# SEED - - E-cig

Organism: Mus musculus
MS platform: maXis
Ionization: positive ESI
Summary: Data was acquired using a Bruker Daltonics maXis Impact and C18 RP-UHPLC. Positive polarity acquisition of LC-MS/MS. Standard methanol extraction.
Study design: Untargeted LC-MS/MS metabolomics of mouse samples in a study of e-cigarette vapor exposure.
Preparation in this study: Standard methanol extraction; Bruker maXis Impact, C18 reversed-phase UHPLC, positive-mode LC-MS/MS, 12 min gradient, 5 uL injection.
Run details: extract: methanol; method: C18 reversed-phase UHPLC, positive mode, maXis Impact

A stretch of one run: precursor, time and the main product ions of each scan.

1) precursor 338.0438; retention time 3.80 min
MZ = np.array([151.0068,131.0006,149.0105,169.0171,167.0202,244.9928,263.0069,187.0243])
ab = np.array([100,89,45,34,16,14,12,4])

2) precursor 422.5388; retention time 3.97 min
MZ = np.array([131.0006,149.0111,393.9668,112.9884,415.9757,98.9749,413.9783,167.0225,331.9543,371.9680,351.9607,100.9889,269.9329,289.9436,309.9875,318.9986,308.9867,285.9573])
ab = np.array([100,52,10,9,8,8,8,7,5,5,5,4,4,4,4,4,4,3])

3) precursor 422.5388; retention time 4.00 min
MZ = np.array([131.0007,149.0117,112.9898,98.9757,167.0229,393.9733,415.9701,331.9542,116.9854,289.9356,351.9558,269.9345,247.9361,377.0058,311.9549,395.9624,349.9612,151.0096])
ab = np.array([100,60,17,16,16,14,13,7,7,6,6,6,6,6,5,5,5,4])

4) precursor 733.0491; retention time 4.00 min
MZ = np.array([644.0112,622.0283,131.0016,377.0145,149.0107,623.0297,645.0133,602.0293,115.0341])
ab = np.array([100,69,34,30,20,18,9,8,7])

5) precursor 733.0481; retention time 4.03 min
MZ = np.array([622.0248,644.0125,377.0176,149.0139,131.0018,623.0264,115.0346,641.0022,645.0118,602.0249])
ab = np.array([100,91,50,28,26,18,17,14,10,7])

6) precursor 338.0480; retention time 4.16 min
MZ = np.array([131.0006,151.0069,149.0120,169.0170,244.9954,167.0202,263.0028,152.0090,100.9905,153.0025])
ab = np.array([100,98,52,37,16,9,8,7,5,5])

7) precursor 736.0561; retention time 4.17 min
MZ = np.array([644.0100,622.0306,149.0091,377.0168,131.0013,645.0184,115.0362,623.0342,602.0125,167.0227,386.0239])
ab = np.array([100,37,14,14,14,12,8,6,5,3,3])

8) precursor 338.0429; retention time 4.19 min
MZ = np.array([151.0067,131.0005,149.0112,169.0179,263.0049,244.9933,167.0225,152.0134])
ab = np.array([100,75,50,29,20,13,11,5])

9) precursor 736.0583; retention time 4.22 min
MZ = np.array([644.0117,622.0266,131.0002,377.0148,149.0128,645.0143,623.0289,115.0360,602.0374,167.0226,603.0220])
ab = np.array([100,47,25,21,19,16,9,8,5,3,3])

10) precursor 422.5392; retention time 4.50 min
MZ = np.array([131.0006,149.0115,112.9907,98.9760,167.0200,393.9663,351.9547,331.9510,373.9665,413.9732,291.9372,289.9437,352.9496,371.9692,100.9906,290.9256,298.9878,247.9321])
ab = np.array([100,57,16,15,11,11,7,7,6,6,6,5,5,5,5,4,4,4])

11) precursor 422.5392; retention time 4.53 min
MZ = np.array([131.0011,149.0115,331.9534,167.0201,112.9902,393.9741,351.9568,415.9736,98.9744,132.0000,413.9742,151.0065,395.9641,308.9993,287.9456,307.9912,329.9579,119.0009])
ab = np.array([100,69,14,14,11,11,10,9,9,9,7,6,6,5,5,5,5,5])

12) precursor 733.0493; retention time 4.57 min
MZ = np.array([644.0115,622.0297,377.0199,131.0008,149.0118,115.0361,602.0255,645.0005,623.0289,621.9667])
ab = np.array([100,76,28,24,17,11,11,10,8,5])

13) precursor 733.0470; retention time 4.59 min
MZ = np.array([644.0110,622.0306,377.0154,115.0373,149.0115,131.0016,623.0320,645.0057,602.0198,169.0226,167.0198])
ab = np.array([100,88,32,30,20,18,14,13,11,10,8])

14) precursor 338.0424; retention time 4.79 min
MZ = np.array([131.0007,151.0073,149.0119,169.0171,263.0057,167.0206,244.9926,132.0067,206.9751,150.0181,245.9931])
ab = np.array([100,82,53,26,20,16,15,4,4,4,4])

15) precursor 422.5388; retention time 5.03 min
MZ = np.array([131.0002,149.0111,112.9908,393.9708,167.0216,413.9839,395.9689,269.9339,290.9303,250.9715,352.9344,223.0517,373.9616,289.9436,291.9385])
ab = np.array([100,60,20,17,17,9,7,7,7,6,6,6,6,6,5])

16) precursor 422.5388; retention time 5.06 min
MZ = np.array([131.0008,149.0114,112.9909,98.9748,415.9708,167.0245,100.9926,333.9452,413.9767,331.9548,151.0110,329.9547,393.9601,377.0125,287.9433,373.9630,184.9865,311.9516])
ab = np.array([100,46,10,9,8,6,6,6,6,5,5,5,5,5,4,4,4,4])

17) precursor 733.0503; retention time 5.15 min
MZ = np.array([644.0114,622.0287,131.0004,115.0348,377.0121,645.0104,149.0097,623.0333,602.0196])
ab = np.array([100,38,19,15,14,13,11,8,6])

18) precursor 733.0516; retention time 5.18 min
MZ = np.array([644.0096,622.0261,377.0185,130.9990,645.0131,602.0339,623.0414,149.0111,151.0075,167.0239,115.0309,397.0207])
ab = np.array([100,83,33,24,21,15,13,12,11,10,9,8])

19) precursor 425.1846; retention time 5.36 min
MZ = np.array([131.0006,149.0102,112.9913,167.0207,331.9558,98.9743,393.9688,289.9444,415.9755,413.9744,100.9909,295.0832,373.9616,269.9408])
ab = np.array([100,40,15,12,11,9,9,8,6,6,6,5,5,4])

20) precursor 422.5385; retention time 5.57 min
MZ = np.array([131.0007,149.0105,376.2591,98.9761,377.0176,167.0226,112.9909,415.9732,393.9695,58.9619,377.2651,331.9474,413.9770,100.9894,151.0076,169.0165])
ab = np.array([100,48,12,11,10,10,10,9,9,7,7,6,6,6,6,6])

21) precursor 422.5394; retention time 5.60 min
MZ = np.array([131.0008,149.0109,167.0234,376.2585,415.9707,413.9767,112.9902,393.9729,331.9548,351.9605,373.9639,98.9736,247.9354])
ab = np.array([100,56,19,19,11,11,10,9,9,9,9,8,8])

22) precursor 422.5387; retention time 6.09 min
MZ = np.array([131.0008,149.0100,112.9896,331.9551,167.0214,413.9709,393.9652,98.9744,134.9979])
ab = np.array([100,54,13,13,12,12,10,8,7])

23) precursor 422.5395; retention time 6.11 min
MZ = np.array([131.0014,149.0100,167.0201,413.9763,112.9902,58.9622,393.9709,98.9751,373.9601])
ab = np.array([100,49,13,9,8,8,8,7,6])

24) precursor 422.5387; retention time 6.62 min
MZ = np.array([131.0006,149.0116,98.9749,393.9667,112.9904,167.0187,351.9587,415.9752,331.9525,413.9828])
ab = np.array([100,41,15,15,13,10,9,9,8,8])

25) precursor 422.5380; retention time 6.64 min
MZ = np.array([131.0015,149.0109,167.0213,112.9905,98.9756,393.9701,224.9321,100.9886])
ab = np.array([100,51,15,13,11,10,8,7])

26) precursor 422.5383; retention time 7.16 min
MZ = np.array([131.0010,149.0106,98.9744,311.9478])
ab = np.array([100,40,17,14])

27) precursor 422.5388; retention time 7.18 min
MZ = np.array([131.0010,149.0086,167.0217,112.9921,98.9740,289.9448])
ab = np.array([100,39,21,18,17,16])

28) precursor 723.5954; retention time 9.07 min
MZ = np.array([723.6015,184.0729])
ab = np.array([100,1])

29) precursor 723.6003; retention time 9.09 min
MZ = np.array([723.6013,184.0722,284.8100])
ab = np.array([100,1,1])

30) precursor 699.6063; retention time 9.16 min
MZ = np.array([384.3265,681.5927,401.3500,417.3469,385.3282,400.3231,682.6012,665.5977,105.0671,355.2996,122.0988,666.6021,402.3564,131.0838,683.6003,386.3332,418.3486,284.8153])
ab = np.array([100,39,34,34,26,23,18,14,14,13,9,8,7,6,6,6,5,5])

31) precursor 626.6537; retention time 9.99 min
MZ = np.array([623.0312,624.0349,541.0068,625.0338,190.9011,559.0182,542.0063,414.9748,540.0091,394.9750,478.9954,477.9909,416.9688,560.0276,415.9845,287.9468,622.9597])
ab = np.array([100,75,14,10,10,8,6,5,4,4,4,3,3,3,3,3,3])

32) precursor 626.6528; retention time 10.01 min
MZ = np.array([623.0331,624.0349,190.9006,541.0160,478.9929,625.0326,559.0165,540.0021,542.0118,622.0222,477.9817,457.9899,479.9963,289.9389,414.9806])
ab = np.array([100,73,15,14,8,8,7,7,7,5,5,4,3,3,3])

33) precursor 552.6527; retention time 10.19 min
MZ = np.array([550.6300])
ab = np.array([100])

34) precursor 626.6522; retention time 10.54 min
MZ = np.array([623.0332,624.0336,190.8996,541.0131,540.0117,477.9888,478.9880,559.0119,191.9003,542.0155,351.9604,560.0192,622.0261,625.0365,415.9761,289.9473])
ab = np.array([100,74,26,10,8,7,6,6,6,5,5,5,5,4,4,4])

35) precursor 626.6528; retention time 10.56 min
MZ = np.array([623.0316,624.0332,190.9008,541.0172,625.0344,542.0130,393.9743,191.9038,394.9726,559.0191,478.0037,416.9843,479.9829])
ab = np.array([100,84,30,19,14,6,6,6,5,5,5,5,4])

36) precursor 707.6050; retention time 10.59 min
MZ = np.array([707.6074,190.9005,705.5881,188.9076])
ab = np.array([100,12,7,3])

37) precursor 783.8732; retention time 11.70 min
MZ = np.array([783.8734,216.9227,226.9528,186.1266,583.3904,496.3335,554.3693,447.2908,158.9630,409.7678])
ab = np.array([100,8,5,5,4,4,4,4,4,3])

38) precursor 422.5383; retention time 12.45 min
MZ = np.array([131.0014,149.0129,98.9757,167.0222,289.9489,331.9562,112.9926,413.9695])
ab = np.array([100,52,30,26,14,14,12,12])

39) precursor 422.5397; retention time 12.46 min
MZ = np.array([131.0008,149.0105,112.9906,167.0214,98.9744,413.9788,393.9688])
ab = np.array([100,42,16,12,12,11,9])
